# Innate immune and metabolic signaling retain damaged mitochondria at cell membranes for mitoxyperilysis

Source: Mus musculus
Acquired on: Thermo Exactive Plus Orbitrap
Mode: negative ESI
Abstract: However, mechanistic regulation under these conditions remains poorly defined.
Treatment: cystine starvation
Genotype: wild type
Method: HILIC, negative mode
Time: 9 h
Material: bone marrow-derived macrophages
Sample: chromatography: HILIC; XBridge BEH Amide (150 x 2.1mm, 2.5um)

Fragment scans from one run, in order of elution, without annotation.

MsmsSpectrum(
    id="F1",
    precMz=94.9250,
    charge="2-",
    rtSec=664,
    peak_list=[(76.9697,1),(79.9571,33),(94.9250,100)]
)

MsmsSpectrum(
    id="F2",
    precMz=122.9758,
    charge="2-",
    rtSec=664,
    peak_list=[(59.0133,1),(64.9698,3),(79.9571,62),(94.9808,54),(122.9759,100)]
)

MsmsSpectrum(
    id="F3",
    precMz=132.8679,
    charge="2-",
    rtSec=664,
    peak_list=[(75.0084,1),(115.0037,1),(132.8680,100)]
)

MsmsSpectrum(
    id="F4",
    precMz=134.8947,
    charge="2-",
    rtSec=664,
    peak_list=[(91.6324,1),(99.9257,1),(134.8947,100)]
)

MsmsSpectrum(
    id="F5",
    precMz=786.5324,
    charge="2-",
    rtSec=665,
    peak_list=[(78.9588,40),(96.9696,7),(152.9960,75),(279.2330,21),(281.2487,100),(283.2643,68),(417.2409,3),(419.2574,2)]
)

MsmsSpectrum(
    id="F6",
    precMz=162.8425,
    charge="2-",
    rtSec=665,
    peak_list=[(66.8939,1),(75.5814,1),(81.8496,1),(102.1326,1),(104.0777,1),(117.3767,1),(119.0503,17),(135.0452,1),(145.9758,1),(162.8423,100)]
)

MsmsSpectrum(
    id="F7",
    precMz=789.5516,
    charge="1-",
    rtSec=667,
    peak_list=[(78.9588,51),(96.9696,9),(152.9960,85),(153.9993,7),(281.2487,33),(282.2521,25),(283.2644,100),(284.2678,77),(419.2573,4),(420.2607,3)]
)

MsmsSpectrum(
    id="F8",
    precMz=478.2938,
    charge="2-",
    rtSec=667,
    peak_list=[(78.9588,5),(140.0119,4),(196.0382,13),(253.2175,4),(281.2487,100)]
)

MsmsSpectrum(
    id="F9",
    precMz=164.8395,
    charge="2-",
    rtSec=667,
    peak_list=[(93.0345,1),(108.0569,2),(121.0297,2),(137.0834,11),(147.0456,1),(149.0100,1),(164.8394,100)]
)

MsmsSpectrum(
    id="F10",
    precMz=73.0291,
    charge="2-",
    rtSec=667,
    peak_list=[(50.9424,1),(52.1112,1),(52.7303,1),(55.0183,2),(59.3231,1),(66.2245,1),(70.3462,1),(70.8579,1),(73.0291,100),(74.6027,1)]
)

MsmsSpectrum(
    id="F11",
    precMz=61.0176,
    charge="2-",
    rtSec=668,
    peak_list=[(61.0176,100)]
)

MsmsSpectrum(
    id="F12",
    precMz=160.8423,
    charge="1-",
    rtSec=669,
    peak_list=[(59.0133,1),(65.0865,1),(79.9570,1),(88.0793,1),(88.1040,1),(116.9286,4),(142.0616,1),(142.9247,1),(160.8423,100)]
)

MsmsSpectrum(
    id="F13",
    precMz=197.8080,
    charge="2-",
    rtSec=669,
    peak_list=[(72.9427,14),(118.5017,3),(127.6865,3),(137.5953,3),(160.8421,35),(160.9034,3),(162.8392,100),(179.9480,5),(188.0921,3),(197.8082,77)]
)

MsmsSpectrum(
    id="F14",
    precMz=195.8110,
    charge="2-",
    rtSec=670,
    peak_list=[(70.9457,21),(72.9427,15),(87.9726,3),(89.9696,5),(108.0818,3),(152.0025,3),(160.8422,100),(177.8953,5),(186.3449,3),(195.8111,51)]
)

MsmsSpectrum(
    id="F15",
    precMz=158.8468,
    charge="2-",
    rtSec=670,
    peak_list=[(83.0498,4),(97.0659,50),(97.5559,3),(99.9258,10),(113.0608,3),(114.9205,3),(114.9494,36),(115.0766,24),(116.9286,100),(158.8470,30)]
)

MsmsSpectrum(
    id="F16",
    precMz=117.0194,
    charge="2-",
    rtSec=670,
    peak_list=[(73.0291,100),(99.0088,10),(99.9259,6),(117.0194,33)]
)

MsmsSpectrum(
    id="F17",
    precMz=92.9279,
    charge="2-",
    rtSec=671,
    peak_list=[(92.9280,100),(93.0345,7)]
)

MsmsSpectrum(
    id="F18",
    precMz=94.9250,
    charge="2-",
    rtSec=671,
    peak_list=[(79.9571,31),(94.9250,100)]
)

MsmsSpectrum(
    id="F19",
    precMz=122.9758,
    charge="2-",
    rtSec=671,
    peak_list=[(64.9698,3),(79.9571,64),(94.9808,55),(122.9759,100)]
)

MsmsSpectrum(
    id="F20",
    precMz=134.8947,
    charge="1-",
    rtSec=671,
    peak_list=[(99.9258,1),(134.8948,100)]
)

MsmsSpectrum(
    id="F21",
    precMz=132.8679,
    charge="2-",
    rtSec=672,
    peak_list=[(75.0084,1),(132.8680,100)]
)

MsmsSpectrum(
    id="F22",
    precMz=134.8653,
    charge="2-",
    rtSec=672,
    peak_list=[(75.0084,1),(91.6341,1),(99.9258,1),(107.0503,1),(134.8655,100)]
)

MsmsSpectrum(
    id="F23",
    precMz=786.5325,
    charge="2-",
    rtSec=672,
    peak_list=[(78.9588,43),(96.9696,7),(152.9960,78),(279.2330,24),(281.2487,100),(283.2644,71),(417.2415,2)]
)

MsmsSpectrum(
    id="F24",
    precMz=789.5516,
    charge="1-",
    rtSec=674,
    peak_list=[(78.9588,51),(96.9696,9),(152.9960,86),(153.9993,7),(281.2487,33),(282.2521,24),(283.2644,100),(284.2677,73),(419.2574,3),(420.2612,3)]
)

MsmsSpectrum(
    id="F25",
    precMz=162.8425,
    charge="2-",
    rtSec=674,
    peak_list=[(65.5143,1),(91.6334,1),(119.0503,20),(120.0073,1),(135.0455,2),(140.4756,1),(142.5992,1),(162.8424,100),(168.7859,1)]
)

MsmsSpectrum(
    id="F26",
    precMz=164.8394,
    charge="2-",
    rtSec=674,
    peak_list=[(93.0346,2),(108.0569,3),(121.0297,2),(137.0834,13),(164.8394,100)]
)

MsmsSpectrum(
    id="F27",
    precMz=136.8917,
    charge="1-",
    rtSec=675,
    peak_list=[(93.0346,3),(99.9260,1),(108.0568,1),(136.8919,100)]
)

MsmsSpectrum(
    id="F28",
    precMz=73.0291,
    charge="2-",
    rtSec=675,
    peak_list=[(52.1242,1),(55.0183,1),(59.2454,1),(60.9331,1),(62.6027,1),(63.8001,1),(66.7404,1),(69.8391,1),(73.0291,100),(78.0843,1)]
)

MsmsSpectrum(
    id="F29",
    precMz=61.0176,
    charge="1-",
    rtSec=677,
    peak_list=[(61.0176,100)]
)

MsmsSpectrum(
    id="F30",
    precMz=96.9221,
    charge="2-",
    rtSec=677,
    peak_list=[(55.1026,1),(69.0342,2),(74.7358,1),(78.4778,1),(78.9588,23),(81.9529,8),(87.2573,1),(90.5842,1),(91.6327,6),(96.9221,100)]
)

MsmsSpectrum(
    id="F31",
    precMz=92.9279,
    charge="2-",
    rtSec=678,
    peak_list=[(92.9279,100),(93.0345,8)]
)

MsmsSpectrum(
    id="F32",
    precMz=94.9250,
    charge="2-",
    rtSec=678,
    peak_list=[(76.9697,1),(79.9571,28),(94.9251,100)]
)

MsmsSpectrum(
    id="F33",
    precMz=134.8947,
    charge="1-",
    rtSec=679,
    peak_list=[(99.9258,1),(134.8947,100)]
)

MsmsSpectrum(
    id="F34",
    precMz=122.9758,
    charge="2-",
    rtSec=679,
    peak_list=[(59.0133,1),(64.9698,3),(79.9571,63),(94.9808,54),(122.9759,100)]
)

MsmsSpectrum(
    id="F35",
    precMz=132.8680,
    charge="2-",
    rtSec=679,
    peak_list=[(63.5750,1),(115.0038,1),(132.8680,100)]
)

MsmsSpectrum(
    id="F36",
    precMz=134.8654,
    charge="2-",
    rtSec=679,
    peak_list=[(91.6318,1),(99.9259,1),(107.0503,1),(134.8655,100)]
)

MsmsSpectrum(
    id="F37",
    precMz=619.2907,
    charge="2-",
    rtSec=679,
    peak_list=[(78.9587,25),(96.9696,5),(152.9960,100),(171.0066,4),(223.0015,14),(241.0120,39),(259.0226,4),(259.2431,9),(303.2331,76),(315.0488,15)]
)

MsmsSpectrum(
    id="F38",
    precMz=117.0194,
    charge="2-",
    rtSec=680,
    peak_list=[(73.0291,100),(99.0088,10),(99.9259,4),(117.0194,32)]
)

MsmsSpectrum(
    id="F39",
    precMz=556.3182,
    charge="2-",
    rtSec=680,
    peak_list=[(78.9588,3),(224.0695,11),(242.0801,2),(281.2487,100),(506.3261,2)]
)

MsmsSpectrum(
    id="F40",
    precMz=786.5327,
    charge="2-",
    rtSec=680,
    peak_list=[(78.9588,46),(96.9696,7),(152.9960,78),(279.2330,23),(281.2487,100),(283.2644,68),(417.2413,3),(419.2574,3)]
)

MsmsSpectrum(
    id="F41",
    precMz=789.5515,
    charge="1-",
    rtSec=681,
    peak_list=[(78.9588,48),(96.9696,9),(152.9960,85),(153.9993,6),(281.2487,33),(282.2520,25),(283.2643,100),(284.2677,71),(419.2572,3),(420.2607,3)]
)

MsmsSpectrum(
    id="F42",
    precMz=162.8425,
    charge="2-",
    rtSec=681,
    peak_list=[(60.2484,1),(71.6201,1),(78.5111,1),(83.5997,1),(91.6322,4),(92.5764,1),(119.0503,14),(135.0453,1),(162.8424,100),(183.5786,1)]
)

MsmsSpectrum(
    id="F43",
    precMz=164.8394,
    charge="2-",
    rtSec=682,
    peak_list=[(93.0345,1),(121.0298,3),(137.0833,4),(149.0099,1),(164.8394,100),(178.2193,1)]
)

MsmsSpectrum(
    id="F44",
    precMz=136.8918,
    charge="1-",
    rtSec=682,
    peak_list=[(93.0345,3),(99.9259,1),(136.8919,100)]
)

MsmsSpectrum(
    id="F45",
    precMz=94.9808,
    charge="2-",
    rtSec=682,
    peak_list=[(76.9698,2),(79.9571,35),(94.9808,100)]
)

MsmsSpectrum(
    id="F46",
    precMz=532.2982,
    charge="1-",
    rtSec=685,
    peak_list=[(78.9587,3),(224.0696,12),(255.2331,100),(256.2365,5),(257.2394,5),(480.3102,3)]
)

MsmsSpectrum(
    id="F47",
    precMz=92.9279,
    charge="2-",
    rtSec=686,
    peak_list=[(92.9280,100),(93.0345,8)]
)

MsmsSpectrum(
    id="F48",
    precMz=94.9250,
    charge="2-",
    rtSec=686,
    peak_list=[(76.9697,2),(79.9571,31),(94.9251,100)]
)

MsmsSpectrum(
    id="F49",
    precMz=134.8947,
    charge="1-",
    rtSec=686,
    peak_list=[(99.9257,1),(134.8947,100)]
)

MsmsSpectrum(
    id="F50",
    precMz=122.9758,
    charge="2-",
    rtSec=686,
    peak_list=[(64.9698,2),(79.9571,63),(94.9808,52),(122.9758,100)]
)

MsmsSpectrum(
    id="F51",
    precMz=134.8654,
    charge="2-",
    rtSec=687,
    peak_list=[(99.9258,2),(134.8655,100)]
)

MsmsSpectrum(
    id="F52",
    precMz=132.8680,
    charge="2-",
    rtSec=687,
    peak_list=[(115.0037,1),(132.8680,100)]
)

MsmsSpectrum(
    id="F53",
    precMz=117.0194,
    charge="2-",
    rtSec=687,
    peak_list=[(73.0291,100),(99.0088,9),(99.9258,5),(117.0194,34)]
)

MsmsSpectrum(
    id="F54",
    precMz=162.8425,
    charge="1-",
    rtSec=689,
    peak_list=[(63.0703,1),(71.0248,1),(119.0503,12),(135.0453,1),(162.8423,100)]
)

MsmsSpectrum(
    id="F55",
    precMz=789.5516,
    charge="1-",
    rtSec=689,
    peak_list=[(78.9588,47),(96.9696,8),(152.9960,82),(153.9993,6),(281.2487,33),(282.2520,24),(283.2644,100),(284.2677,69),(419.2578,4),(420.2602,3)]
)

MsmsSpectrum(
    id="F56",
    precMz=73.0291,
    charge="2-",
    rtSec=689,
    peak_list=[(53.8448,1),(55.0183,1),(56.3676,1),(60.2694,1),(62.5918,1),(66.5315,1),(66.5572,1),(73.0291,100),(78.9341,1),(82.6063,1)]
)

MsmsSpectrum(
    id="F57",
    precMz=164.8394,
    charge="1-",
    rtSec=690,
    peak_list=[(93.0346,2),(121.0297,3),(121.0659,1),(137.0250,1),(164.8394,100)]
)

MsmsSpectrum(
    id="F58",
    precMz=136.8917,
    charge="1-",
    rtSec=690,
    peak_list=[(93.0345,2),(99.9257,1),(136.8918,100)]
)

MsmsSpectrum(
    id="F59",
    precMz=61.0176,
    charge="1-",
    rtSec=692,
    peak_list=[(61.0176,100)]
)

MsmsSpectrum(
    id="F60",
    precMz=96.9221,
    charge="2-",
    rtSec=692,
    peak_list=[(51.1680,1),(58.1738,1),(74.5914,1),(78.9588,25),(79.0548,1),(80.5079,1),(81.9529,8),(82.6620,1),(96.9221,100),(99.5054,1)]
)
